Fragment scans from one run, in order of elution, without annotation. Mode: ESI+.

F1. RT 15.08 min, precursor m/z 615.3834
[317.210,9]; [315.197,12]; [300.203,26]; [299.199,100]; [297.182,9]; [257.155,14]; [243.140,22]; [203.107,12]; [189.090,24]; [109.103,8]

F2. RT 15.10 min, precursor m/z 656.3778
[639.327,1]; [359.211,2]; [358.202,3]; [357.203,12]; [354.386,1]; [341.199,3]; [340.196,21]; [339.192,100]; [325.147,1]; [299.246,1]

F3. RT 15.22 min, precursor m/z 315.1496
[243.142,100]; [215.108,47]; [201.091,67]; [189.091,76]; [187.075,47]; [175.076,46]; [171.079,42]; [157.065,82]; [129.069,40]; [69.069,58]

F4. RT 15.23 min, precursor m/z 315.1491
[299.201,49]; [243.139,100]; [201.091,65]; [189.092,64]; [177.089,46]; [175.077,43]; [163.040,45]; [157.065,64]; [137.061,40]; [69.071,46]

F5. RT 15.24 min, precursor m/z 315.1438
[243.137,100]; [215.107,54]; [201.091,55]; [191.103,54]; [189.093,54]; [171.080,53]; [163.037,97]; [157.065,100]; [135.117,72]; [69.072,53]

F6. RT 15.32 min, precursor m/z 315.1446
[299.199,44]; [243.138,75]; [201.093,58]; [189.091,75]; [175.079,45]; [171.079,44]; [163.039,43]; [157.062,100]; [109.100,35]; [69.070,48]

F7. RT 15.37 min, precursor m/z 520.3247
[502.324,7]; [337.284,5]; [277.205,6]; [258.149,6]; [184.072,100]; [125.000,5]; [105.110,7]; [104.109,47]; [86.096,6]

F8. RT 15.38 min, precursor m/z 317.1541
[243.138,64]; [201.092,48]; [189.091,62]; [171.080,48]; [163.040,45]; [157.064,48]; [137.133,59]; [95.084,43]; [81.069,100]; [69.070,65]

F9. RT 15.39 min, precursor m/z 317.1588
[243.134,24]; [201.090,17]; [189.091,36]; [175.076,24]; [163.041,17]; [157.065,30]; [137.132,58]; [95.085,19]; [81.070,100]; [69.069,31]

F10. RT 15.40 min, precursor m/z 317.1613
[299.203,13]; [243.138,15]; [189.092,18]; [175.075,14]; [163.039,23]; [157.066,17]; [137.133,47]; [95.085,14]; [81.069,100]; [69.070,14]

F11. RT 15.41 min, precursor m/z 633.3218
[317.174,3]; [182.053,3]; [181.050,18]; [163.040,2]; [138.137,9]; [137.133,100]; [82.073,1]; [81.070,13]

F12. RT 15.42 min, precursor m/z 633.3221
[317.174,3]; [182.052,1]; [181.050,18]; [163.037,2]; [138.136,10]; [137.132,100]; [81.070,13]

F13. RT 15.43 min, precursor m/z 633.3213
[317.174,3]; [182.052,2]; [181.050,17]; [163.039,1]; [138.136,11]; [137.133,100]; [81.070,13]

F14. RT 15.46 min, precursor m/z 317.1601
[243.137,6]; [189.091,6]; [163.039,19]; [157.066,8]; [138.137,6]; [137.133,48]; [95.086,10]; [82.073,7]; [81.070,100]; [69.070,6]

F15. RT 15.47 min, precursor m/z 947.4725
[675.253,8]; [631.333,9]; [495.211,16]; [478.183,8]; [477.193,37]; [359.076,28]; [341.064,10]; [138.135,8]; [137.133,100]; [81.070,8]

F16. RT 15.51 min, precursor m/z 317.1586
[243.137,11]; [201.093,7]; [189.092,12]; [175.078,7]; [163.038,20]; [157.065,12]; [137.133,46]; [95.085,11]; [81.070,100]; [69.069,9]

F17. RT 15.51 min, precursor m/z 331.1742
[313.177,28]; [247.097,10]; [206.087,10]; [205.084,18]; [163.041,16]; [137.129,19]; [135.048,12]; [109.101,100]; [81.070,29]; [69.070,11]

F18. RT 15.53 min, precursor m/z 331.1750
[313.184,12]; [285.180,9]; [221.080,11]; [205.089,23]; [187.078,16]; [163.038,12]; [137.132,12]; [109.102,100]; [81.071,26]; [67.056,11]

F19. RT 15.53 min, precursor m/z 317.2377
[243.140,12]; [189.092,13]; [175.076,13]; [171.083,9]; [163.038,19]; [157.066,13]; [137.133,45]; [95.086,9]; [81.070,100]; [69.070,13]

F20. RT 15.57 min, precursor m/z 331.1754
[315.201,10]; [313.180,20]; [247.094,12]; [243.097,12]; [229.089,11]; [217.092,11]; [205.086,21]; [109.101,100]; [69.068,12]; [67.055,21]

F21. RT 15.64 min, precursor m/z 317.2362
[299.200,35]; [243.139,55]; [201.091,31]; [189.091,53]; [175.075,46]; [171.079,41]; [157.064,61]; [137.133,41]; [81.069,100]; [69.071,33]

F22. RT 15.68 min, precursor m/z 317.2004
[299.201,42]; [243.138,58]; [201.091,36]; [189.089,55]; [175.075,43]; [163.039,37]; [157.064,62]; [137.133,66]; [81.070,100]; [69.069,57]

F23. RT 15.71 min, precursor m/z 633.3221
[317.173,3]; [182.053,2]; [181.050,14]; [138.136,10]; [137.132,100]; [95.086,1]; [81.070,8]

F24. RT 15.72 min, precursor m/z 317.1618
[243.138,15]; [189.091,19]; [175.075,11]; [163.039,32]; [157.065,15]; [138.136,11]; [137.133,100]; [95.086,32]; [81.070,96]; [69.069,15]

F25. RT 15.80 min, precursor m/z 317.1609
[243.138,12]; [201.091,10]; [189.092,15]; [175.075,12]; [163.039,31]; [157.066,16]; [137.133,93]; [95.086,28]; [81.070,100]; [69.070,12]

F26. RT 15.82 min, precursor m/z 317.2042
[299.200,14]; [243.139,20]; [189.091,21]; [175.076,14]; [163.038,27]; [157.065,30]; [137.132,90]; [95.085,31]; [81.070,100]; [69.069,20]

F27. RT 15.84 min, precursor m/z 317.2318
[299.202,21]; [243.138,31]; [189.091,27]; [175.074,20]; [163.040,32]; [157.066,33]; [137.132,96]; [95.085,29]; [81.070,100]; [69.069,31]

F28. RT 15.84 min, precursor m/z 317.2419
[243.139,24]; [189.091,36]; [175.075,27]; [171.081,21]; [163.039,31]; [157.064,34]; [137.133,91]; [95.085,36]; [81.070,100]; [69.069,32]

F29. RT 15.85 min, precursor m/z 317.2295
[299.201,20]; [243.139,30]; [189.090,36]; [175.075,24]; [163.040,25]; [157.066,38]; [137.133,80]; [95.086,32]; [81.070,100]; [69.069,31]

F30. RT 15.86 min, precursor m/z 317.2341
[299.201,23]; [243.138,40]; [189.091,36]; [175.076,31]; [163.041,26]; [157.064,42]; [137.132,94]; [95.085,37]; [81.069,100]; [69.070,37]

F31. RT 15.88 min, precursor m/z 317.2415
[299.202,40]; [243.137,57]; [189.091,59]; [175.075,43]; [171.082,36]; [163.039,32]; [157.065,65]; [137.133,98]; [81.070,100]; [69.069,40]

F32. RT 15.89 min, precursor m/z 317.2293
[299.201,39]; [243.138,61]; [189.091,61]; [175.074,47]; [171.080,41]; [157.066,49]; [137.133,89]; [95.086,38]; [81.070,100]; [69.070,52]

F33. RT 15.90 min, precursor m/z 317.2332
[299.203,51]; [243.137,86]; [201.090,57]; [189.092,83]; [175.076,89]; [157.064,100]; [137.134,100]; [95.085,51]; [81.070,95]; [69.071,83]

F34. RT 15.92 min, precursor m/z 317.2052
[243.138,86]; [201.089,49]; [189.091,100]; [187.076,49]; [175.076,68]; [157.065,96]; [137.133,67]; [95.085,48]; [81.070,74]; [69.070,79]

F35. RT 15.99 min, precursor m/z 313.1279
[243.065,22]; [231.069,22]; [229.079,16]; [218.071,13]; [217.048,100]; [159.042,35]; [95.085,83]; [83.010,21]; [81.066,14]; [69.068,14]

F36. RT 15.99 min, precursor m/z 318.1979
[299.200,43]; [243.139,83]; [201.091,51]; [189.090,100]; [187.076,45]; [175.076,60]; [157.065,88]; [137.061,39]; [81.069,60]; [69.070,78]

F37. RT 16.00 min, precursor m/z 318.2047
[299.201,66]; [243.137,91]; [201.091,61]; [189.091,80]; [175.076,71]; [171.080,51]; [157.065,100]; [137.059,51]; [81.070,51]; [69.070,94]

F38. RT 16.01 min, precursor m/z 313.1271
[295.129,19]; [243.064,34]; [231.065,24]; [229.052,16]; [218.058,25]; [217.051,100]; [159.043,37]; [95.086,75]; [83.013,23]; [69.069,22]

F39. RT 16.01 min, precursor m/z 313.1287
[243.064,17]; [231.108,14]; [231.065,28]; [217.051,100]; [215.072,10]; [159.044,44]; [96.090,12]; [95.085,67]; [83.013,17]; [69.068,21]

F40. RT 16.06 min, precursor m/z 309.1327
[281.208,7]; [281.148,14]; [263.137,7]; [241.081,15]; [240.080,100]; [239.121,6]; [225.060,5]; [212.076,12]; [95.082,7]; [83.010,6]

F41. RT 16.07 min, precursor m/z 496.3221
[478.399,4]; [478.334,5]; [313.285,5]; [255.144,5]; [235.229,4]; [185.081,8]; [184.073,100]; [104.107,78]; [86.097,6]

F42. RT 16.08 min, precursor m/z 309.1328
[281.154,26]; [242.079,8]; [241.083,29]; [240.079,100]; [228.078,8]; [215.061,7]; [212.081,15]; [197.059,6]; [169.059,6]; [95.086,6]

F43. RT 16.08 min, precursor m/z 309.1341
[282.155,6]; [281.154,13]; [241.085,23]; [240.078,100]; [229.081,5]; [228.080,5]; [212.077,8]; [197.058,5]; [195.081,4]; [83.018,4]

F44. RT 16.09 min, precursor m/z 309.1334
[281.157,20]; [263.135,4]; [241.082,13]; [240.078,100]; [229.090,4]; [228.073,4]; [213.087,4]; [212.085,9]; [95.086,4]; [83.013,5]

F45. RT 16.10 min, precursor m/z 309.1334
[281.155,20]; [241.080,18]; [240.077,100]; [229.086,13]; [228.080,8]; [213.088,7]; [212.088,13]; [201.084,6]; [197.055,6]; [95.088,6]

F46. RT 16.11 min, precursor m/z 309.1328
[281.155,15]; [241.086,21]; [240.078,100]; [229.088,7]; [228.079,6]; [225.093,4]; [212.083,10]; [187.077,5]; [169.092,4]; [169.061,7]

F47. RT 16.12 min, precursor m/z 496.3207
[479.327,2]; [478.336,8]; [313.279,7]; [258.109,3]; [239.251,2]; [185.077,7]; [184.074,100]; [105.110,8]; [104.107,66]; [86.096,7]

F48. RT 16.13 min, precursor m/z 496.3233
[479.314,4]; [478.324,6]; [313.271,4]; [258.101,3]; [186.076,2]; [185.083,7]; [184.074,100]; [105.107,2]; [104.106,86]; [86.096,9]

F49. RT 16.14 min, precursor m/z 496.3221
[478.330,9]; [313.270,2]; [258.105,3]; [185.083,5]; [184.074,100]; [125.000,3]; [105.112,5]; [104.107,74]; [87.105,2]; [86.095,5]

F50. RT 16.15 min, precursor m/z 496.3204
[478.400,3]; [478.329,9]; [258.106,3]; [185.076,8]; [184.148,3]; [184.073,100]; [124.996,2]; [105.115,2]; [104.107,94]; [86.098,3]

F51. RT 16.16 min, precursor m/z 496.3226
[479.336,3]; [478.331,6]; [313.281,3]; [258.114,2]; [185.076,3]; [184.073,100]; [124.995,3]; [105.111,2]; [104.107,75]; [86.094,6]

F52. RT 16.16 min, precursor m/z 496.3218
[479.386,3]; [478.407,2]; [478.327,6]; [313.268,4]; [258.105,4]; [185.077,4]; [184.074,100]; [105.110,7]; [104.107,71]; [86.096,8]

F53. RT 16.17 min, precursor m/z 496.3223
[479.351,3]; [478.328,7]; [313.276,3]; [258.144,2]; [258.108,2]; [185.079,7]; [184.074,100]; [105.106,4]; [104.107,67]; [86.098,4]

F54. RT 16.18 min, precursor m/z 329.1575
[299.167,23]; [205.088,22]; [203.069,26]; [191.071,53]; [187.077,14]; [109.101,19]; [108.092,22]; [107.085,100]; [105.069,14]; [91.055,24]

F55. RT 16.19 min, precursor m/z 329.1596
[300.172,17]; [299.168,28]; [217.083,18]; [191.071,18]; [187.082,17]; [175.074,21]; [119.050,17]; [109.103,24]; [108.089,19]; [107.085,100]

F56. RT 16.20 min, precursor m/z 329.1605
[299.162,29]; [229.081,14]; [205.081,20]; [203.067,20]; [191.071,39]; [175.074,22]; [173.064,14]; [109.104,18]; [108.090,14]; [107.084,100]

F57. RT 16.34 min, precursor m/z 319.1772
[191.106,6]; [189.095,6]; [181.048,13]; [164.044,6]; [163.040,100]; [145.027,8]; [137.127,6]; [83.085,44]; [81.068,12]; [69.068,21]

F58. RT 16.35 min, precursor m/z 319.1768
[189.088,5]; [181.046,10]; [164.040,11]; [163.039,100]; [145.031,5]; [135.041,6]; [97.100,5]; [83.085,47]; [81.070,8]; [69.070,13]

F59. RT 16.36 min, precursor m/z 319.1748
[181.050,8]; [164.042,6]; [163.039,100]; [145.032,4]; [135.044,3]; [97.101,9]; [84.087,4]; [83.085,36]; [81.069,5]; [69.069,16]

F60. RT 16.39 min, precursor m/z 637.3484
[319.187,15]; [182.056,9]; [181.050,100]; [165.052,6]; [164.046,10]; [163.040,97]; [137.134,9]; [97.102,7]; [84.090,7]; [83.085,55]

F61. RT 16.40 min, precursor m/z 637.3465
[320.186,8]; [319.191,16]; [182.049,18]; [181.049,92]; [164.042,15]; [163.039,100]; [137.131,12]; [97.100,8]; [83.086,46]; [69.072,8]

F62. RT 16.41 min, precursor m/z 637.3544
[319.194,27]; [315.215,7]; [182.059,7]; [181.050,83]; [164.046,8]; [163.039,100]; [139.151,10]; [83.086,37]; [81.066,13]; [69.067,9]

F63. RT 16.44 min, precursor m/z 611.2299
[609.323,59]; [609.252,100]; [580.497,54]; [318.263,56]; [313.168,56]; [152.828,66]

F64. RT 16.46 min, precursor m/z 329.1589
[283.166,31]; [241.121,23]; [227.109,47]; [209.096,19]; [207.069,19]; [195.079,32]; [187.078,20]; [177.091,18]; [137.060,100]; [93.070,24]

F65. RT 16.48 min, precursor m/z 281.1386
[266.128,64]; [263.151,33]; [253.120,22]; [252.114,100]; [251.106,26]; [235.145,35]; [226.097,23]; [225.084,36]; [210.090,26]; [183.113,30]

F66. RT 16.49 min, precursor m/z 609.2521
[590.383,100]; [413.268,98]; [279.189,89]; [229.125,82]

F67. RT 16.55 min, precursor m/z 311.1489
[241.085,25]; [237.094,26]; [229.084,32]; [225.093,23]; [215.069,100]; [211.077,24]; [157.065,45]; [95.086,37]; [83.013,40]; [69.070,31]

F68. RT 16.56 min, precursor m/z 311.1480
[293.155,32]; [241.086,48]; [229.086,43]; [225.091,38]; [215.072,100]; [211.077,33]; [157.064,63]; [95.087,45]; [83.011,61]; [69.069,28]

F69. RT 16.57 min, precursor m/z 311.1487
[293.152,29]; [251.140,38]; [241.084,34]; [229.086,42]; [215.070,100]; [211.074,37]; [157.064,55]; [95.086,46]; [83.014,62]; [69.069,29]

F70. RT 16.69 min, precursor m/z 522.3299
[184.073,100]; [113.503,5]; [104.106,31]

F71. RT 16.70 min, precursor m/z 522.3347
[258.114,5]; [201.082,5]; [185.076,6]; [184.073,100]; [104.107,62]; [86.098,7]

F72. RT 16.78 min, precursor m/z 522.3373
[505.333,6]; [504.348,7]; [339.292,3]; [258.160,4]; [258.103,4]; [185.075,7]; [184.074,100]; [105.115,5]; [104.107,80]; [86.094,7]

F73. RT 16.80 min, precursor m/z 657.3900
[497.818,14]; [497.307,7]; [358.220,7]; [357.201,9]; [342.210,8]; [341.212,45]; [340.196,24]; [339.193,100]; [338.180,7]; [337.175,8]

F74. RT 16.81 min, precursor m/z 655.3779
[497.806,11]; [497.310,26]; [495.267,6]; [357.212,17]; [341.195,6]; [340.197,25]; [339.193,100]; [338.182,8]; [337.184,18]; [291.159,9]

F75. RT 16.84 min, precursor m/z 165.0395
[147.044,15]; [121.040,7]; [120.053,8]; [119.094,6]; [119.049,100]; [92.059,6]; [91.055,73]; [90.041,8]; [89.035,5]; [65.038,15]

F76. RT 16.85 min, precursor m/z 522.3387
[504.343,11]; [498.284,3]; [339.284,3]; [258.109,4]; [185.079,7]; [184.074,100]; [121.092,2]; [105.113,2]; [104.107,57]; [86.095,3]

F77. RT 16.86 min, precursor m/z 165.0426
[147.047,23]; [120.055,6]; [119.048,78]; [91.055,100]; [77.050,5]; [65.038,11]

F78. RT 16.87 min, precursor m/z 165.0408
[147.043,27]; [120.051,9]; [119.050,77]; [92.060,9]; [91.054,100]; [90.054,5]

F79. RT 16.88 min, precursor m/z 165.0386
[147.050,28]; [123.041,5]; [120.052,11]; [119.049,83]; [91.055,100]; [90.048,6]; [89.043,7]; [74.899,8]; [65.039,6]

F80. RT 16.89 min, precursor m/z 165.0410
[147.049,14]; [120.052,6]; [119.094,5]; [119.051,71]; [101.035,5]; [95.051,8]; [92.056,9]; [91.054,100]; [65.039,9]; [63.033,7]

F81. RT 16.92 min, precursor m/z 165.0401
[148.042,4]; [147.046,27]; [123.050,4]; [120.056,9]; [119.050,86]; [95.050,6]; [92.060,8]; [91.054,100]; [77.038,3]; [65.038,10]

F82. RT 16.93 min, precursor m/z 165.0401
[147.043,25]; [120.055,4]; [119.049,98]; [103.054,4]; [95.048,8]; [92.059,8]; [91.055,100]; [89.039,3]; [77.035,5]; [65.039,9]

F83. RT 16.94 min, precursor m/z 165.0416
[147.042,26]; [120.055,7]; [119.048,93]; [105.040,5]; [103.050,5]; [95.046,5]; [92.058,8]; [91.056,100]; [65.039,12]; [63.021,5]

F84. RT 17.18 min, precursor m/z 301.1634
[229.121,38]; [193.085,32]; [175.110,36]; [173.097,52]; [161.097,50]; [159.081,24]; [147.044,33]; [137.132,99]; [95.085,46]; [81.071,100]

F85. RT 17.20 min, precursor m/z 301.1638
[229.152,16]; [229.120,23]; [193.090,22]; [175.111,18]; [165.088,22]; [161.093,36]; [147.044,39]; [137.132,100]; [95.085,36]; [81.070,87]

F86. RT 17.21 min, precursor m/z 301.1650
[244.115,14]; [229.121,15]; [193.087,26]; [165.090,16]; [147.043,21]; [138.132,10]; [137.132,80]; [95.085,24]; [81.070,100]; [79.057,10]

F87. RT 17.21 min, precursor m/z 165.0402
[148.045,9]; [147.045,16]; [120.051,11]; [119.050,66]; [95.053,5]; [91.054,100]; [65.040,8]

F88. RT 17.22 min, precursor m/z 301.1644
[244.105,13]; [229.122,26]; [193.085,49]; [165.090,34]; [148.050,12]; [147.044,32]; [138.137,14]; [137.133,100]; [95.086,50]; [81.070,92]

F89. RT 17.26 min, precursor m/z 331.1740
[300.165,8]; [177.056,44]; [145.025,8]; [137.134,48]; [109.100,10]; [95.084,7]; [83.090,8]; [82.074,10]; [81.070,100]; [67.055,8]

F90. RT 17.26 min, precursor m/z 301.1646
[283.166,17]; [244.110,24]; [227.106,22]; [193.085,70]; [175.076,21]; [165.092,38]; [147.044,35]; [137.133,99]; [95.086,34]; [81.070,100]

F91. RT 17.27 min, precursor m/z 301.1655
[283.170,23]; [244.109,26]; [229.123,24]; [227.109,24]; [193.085,71]; [165.091,48]; [147.044,50]; [137.134,78]; [95.086,27]; [81.070,100]

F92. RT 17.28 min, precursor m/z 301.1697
[283.171,25]; [243.101,27]; [228.110,27]; [227.104,29]; [193.088,70]; [165.089,31]; [147.047,32]; [137.133,80]; [95.086,59]; [81.070,100]

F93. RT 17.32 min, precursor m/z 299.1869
[299.189,40]; [271.155,31]; [243.100,100]; [228.116,66]; [225.124,42]; [193.120,33]; [159.140,36]; [137.135,69]; [95.083,45]; [81.071,80]

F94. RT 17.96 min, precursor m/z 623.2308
[606.239,100]; [605.244,64]; [517.200,27]; [515.254,33]; [305.200,27]; [291.105,34]; [274.158,31]

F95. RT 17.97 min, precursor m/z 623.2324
[606.267,65]; [605.299,79]; [605.241,100]; [545.255,52]; [545.205,38]; [500.164,36]; [333.213,45]; [331.182,54]; [315.190,47]; [109.100,35]

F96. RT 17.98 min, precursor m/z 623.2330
[621.412,21]; [606.254,27]; [605.224,100]; [591.235,22]; [535.229,19]; [315.193,50]; [297.182,19]; [271.106,21]; [257.121,31]

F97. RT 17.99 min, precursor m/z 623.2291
[606.237,77]; [605.254,100]; [590.327,62]; [545.237,42]; [317.325,48]; [315.186,47]; [313.196,41]; [295.157,41]; [276.118,43]; [255.148,45]

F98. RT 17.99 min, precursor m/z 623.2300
[606.243,100]; [605.260,76]; [605.218,76]; [517.300,59]; [332.235,47]; [330.029,62]; [273.143,65]; [239.150,73]; [219.213,59]; [177.089,49]

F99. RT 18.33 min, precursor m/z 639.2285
[621.364,52]; [621.226,44]; [552.227,100]; [535.282,45]; [317.204,41]; [307.240,42]; [287.119,55]; [130.110,55]; [91.032,57]

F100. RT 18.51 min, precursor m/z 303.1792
[195.094,10]; [193.082,23]; [191.072,24]; [177.089,13]; [145.062,14]; [109.100,100]; [107.085,8]; [93.069,8]; [69.070,12]; [67.053,16]

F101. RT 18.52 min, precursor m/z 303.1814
[235.134,10]; [193.085,17]; [192.075,10]; [191.071,50]; [145.063,19]; [110.104,11]; [109.101,100]; [105.072,11]; [69.068,13]; [67.053,13]

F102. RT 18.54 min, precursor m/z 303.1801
[193.086,19]; [191.070,64]; [177.092,10]; [177.049,16]; [159.114,10]; [145.097,11]; [145.068,17]; [109.102,100]; [69.070,11]; [67.054,15]

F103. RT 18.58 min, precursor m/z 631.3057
[495.196,5]; [360.071,7]; [359.072,15]; [342.068,11]; [341.068,48]; [314.076,19]; [313.067,81]; [138.134,16]; [137.133,100]; [81.071,30]

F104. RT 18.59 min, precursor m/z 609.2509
[490.288,60]; [362.246,56]; [297.162,79]; [175.090,82]; [137.133,100]; [55.026,62]

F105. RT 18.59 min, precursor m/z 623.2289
[607.444,18]; [607.246,18]; [606.233,69]; [605.247,100]; [573.217,19]; [555.575,18]; [545.222,35]; [299.205,29]; [229.126,17]

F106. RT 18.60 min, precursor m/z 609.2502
[558.237,87]; [299.194,73]; [275.175,100]; [137.162,83]

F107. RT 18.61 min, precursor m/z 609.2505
[591.249,89]; [329.248,80]; [299.193,100]; [297.205,78]

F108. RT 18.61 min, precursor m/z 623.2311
[606.248,45]; [605.239,100]; [573.292,10]; [573.206,27]; [545.215,15]; [332.202,14]; [327.232,10]; [278.214,9]; [273.157,11]; [135.157,11]

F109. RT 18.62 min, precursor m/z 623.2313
[606.240,40]; [605.358,18]; [605.234,100]; [559.294,8]; [546.220,9]; [545.217,21]; [331.216,8]; [330.211,7]; [300.211,7]; [242.210,8]

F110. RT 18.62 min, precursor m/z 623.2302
[606.253,52]; [605.242,100]; [595.316,14]; [592.236,8]; [573.230,13]; [567.495,10]; [546.220,19]; [545.306,12]; [545.227,29]; [275.165,8]

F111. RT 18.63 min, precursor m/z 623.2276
[608.369,9]; [607.236,13]; [606.239,34]; [605.317,31]; [605.233,100]; [546.391,8]; [546.206,8]; [545.213,14]; [404.362,9]; [301.195,8]

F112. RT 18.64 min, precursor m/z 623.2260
[607.242,17]; [606.236,60]; [605.239,100]; [596.246,12]; [574.299,14]; [546.242,19]; [545.249,19]; [545.207,16]; [348.235,13]; [227.142,14]

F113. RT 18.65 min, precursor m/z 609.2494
[593.235,79]; [591.260,91]; [519.301,66]; [514.854,68]; [386.934,72]; [367.267,78]; [273.157,67]; [268.097,92]; [230.109,100]

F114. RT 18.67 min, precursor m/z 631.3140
[359.074,25]; [342.067,12]; [341.065,54]; [315.072,5]; [314.076,20]; [313.070,87]; [138.139,10]; [137.133,100]; [95.085,5]; [81.070,41]

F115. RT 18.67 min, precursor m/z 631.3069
[359.071,15]; [342.072,9]; [341.068,52]; [314.073,17]; [313.069,88]; [138.135,11]; [137.132,100]; [95.085,8]; [82.071,4]; [81.068,37]

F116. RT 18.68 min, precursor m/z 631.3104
[360.077,5]; [359.079,13]; [342.066,10]; [341.064,28]; [315.083,5]; [314.069,11]; [313.069,76]; [138.135,9]; [137.131,100]; [81.070,22]

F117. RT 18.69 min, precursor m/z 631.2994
[359.076,17]; [342.150,4]; [342.066,10]; [341.067,36]; [314.073,14]; [313.070,68]; [269.082,4]; [138.135,17]; [137.131,100]; [81.069,23]

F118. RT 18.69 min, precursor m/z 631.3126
[360.079,7]; [359.074,18]; [342.066,21]; [341.066,50]; [314.131,6]; [314.074,20]; [313.074,87]; [138.136,13]; [137.134,100]; [81.069,38]

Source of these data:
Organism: Eremophila prolata
Instrument: micrOTOF-Q II
Sample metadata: material: leaf extract; phylogenetic clade: h11; setting: eremean
Study: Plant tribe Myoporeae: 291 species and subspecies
